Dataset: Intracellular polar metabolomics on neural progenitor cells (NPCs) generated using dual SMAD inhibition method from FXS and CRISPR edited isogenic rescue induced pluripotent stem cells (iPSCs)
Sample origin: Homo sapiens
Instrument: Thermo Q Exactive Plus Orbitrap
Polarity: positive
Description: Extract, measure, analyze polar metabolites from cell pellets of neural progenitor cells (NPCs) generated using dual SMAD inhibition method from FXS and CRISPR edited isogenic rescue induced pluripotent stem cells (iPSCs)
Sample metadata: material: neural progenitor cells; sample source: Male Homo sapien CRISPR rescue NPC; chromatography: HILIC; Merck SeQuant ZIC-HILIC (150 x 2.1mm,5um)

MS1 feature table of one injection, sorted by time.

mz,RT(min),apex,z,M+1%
228.086,7.83,2.0e5,-,-
132.149,7.83,1.9e5,-,-
198.043,7.83,1.8e5,-,-
375.198,7.83,1.8e5,-,-
268.186,7.83,1.4e5,-,-
197.092,7.83,1.2e5,-,-
150.103,7.83,1.2e5,-,-
179.154,7.83,1.1e5,-,-
208.108,7.83,1.1e5,-,-
184.108,7.83,8.6e4,-,-
315.205,7.83,8.5e4,-,-
666.131,7.86,5.6e5,-,-
157.074,7.86,3.7e5,-,-
335.094,7.86,3.0e5,-,-
138.066,7.86,1.7e5,-,-
118.065,7.86,1.2e5,-,-
184.144,7.86,1.1e5,-,-
204.179,7.86,8.7e4,-,-
339.373,7.86,8.5e4,-,-
111.069,7.86,8.4e4,-,-
309.129,7.88,4.2e5,-,-
93.045,7.88,3.2e5,-,-
172.152,7.88,2.6e5,-,-
160.181,7.88,1.0e5,-,-
252.144,7.90,8.1e5,1,14
212.103,7.90,2.5e5,-,-
223.165,7.90,2.2e5,-,-
108.045,7.90,1.8e5,-,-
190.097,7.90,1.7e5,-,-
210.124,7.90,1.3e5,-,-
336.087,7.93,4.3e5,-,-
158.129,7.93,3.3e5,-,-
141.121,7.93,2.4e5,-,-
210.054,7.93,2.4e5,-,-
202.097,7.93,2.4e5,-,-
184.073,7.93,2.4e5,-,-
197.128,7.93,2.1e5,-,-
163.086,7.93,1.4e5,-,-
279.159,7.93,1.3e5,-,-
259.107,7.93,1.2e5,-,-
